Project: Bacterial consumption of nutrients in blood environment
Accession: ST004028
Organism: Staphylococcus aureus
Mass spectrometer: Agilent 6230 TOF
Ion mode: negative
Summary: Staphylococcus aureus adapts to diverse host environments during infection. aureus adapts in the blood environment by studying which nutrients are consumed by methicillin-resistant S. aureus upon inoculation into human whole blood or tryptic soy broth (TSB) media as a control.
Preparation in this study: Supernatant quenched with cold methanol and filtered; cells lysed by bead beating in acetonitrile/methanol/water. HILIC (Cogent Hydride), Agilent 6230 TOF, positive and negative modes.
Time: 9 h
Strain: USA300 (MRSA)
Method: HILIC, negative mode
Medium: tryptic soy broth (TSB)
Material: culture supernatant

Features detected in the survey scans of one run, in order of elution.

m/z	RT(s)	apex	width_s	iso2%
353.009	668	1.0e4	44	-
121.943	668	8.8e3	38	-
323.071	668	7.6e3	36	-
681.356	668	5.6e3	5	-
228.901	668	5.4e3	27	-
140.985	669	3.1e4	105	-
335.061	669	2.0e4	78	-
629.260	669	1.5e4	5	-
351.096	669	1.1e4	7	-
98.957	669	8.9e3	59	-
316.947	669	8.5e3	96	-
651.242	669	7.4e3	6	-
298.049	669	6.9e3	71	-
63.982	669	6.8e3	80	-
315.127	669	5.6e3	8	-
104.953	670	2.5e4	95	-
667.340	670	1.2e4	5	-
547.120	670	8.2e3	6	-
232.934	670	7.0e3	38	-
375.148	671	6.3e3	4	-
57.976	672	9.0e3	29	-
291.165	672	7.1e3	6	-
466.267	673	1.3e4	5	-
744.340	674	6.1e3	5	-
293.101	676	2.5e4	8	-
397.081	676	1.3e4	5	-
245.124	676	1.0e4	5	-
281.102	676	9.3e3	4	-
463.197	676	9.2e3	5	-
290.109	678	2.4e4	5	-
228.116	678	1.5e4	4	-
371.123	678	1.3e4	7	-
352.092	678	1.2e4	6	-
296.097	678	5.9e3	4	-
430.111	678	5.3e3	5	-
1044.481	678	5.2e3	4	-
353.101	679	1.6e4	5	-
316.114	679	1.6e4	8	-
301.129	679	1.5e4	7	-
337.107	679	1.3e4	4	-
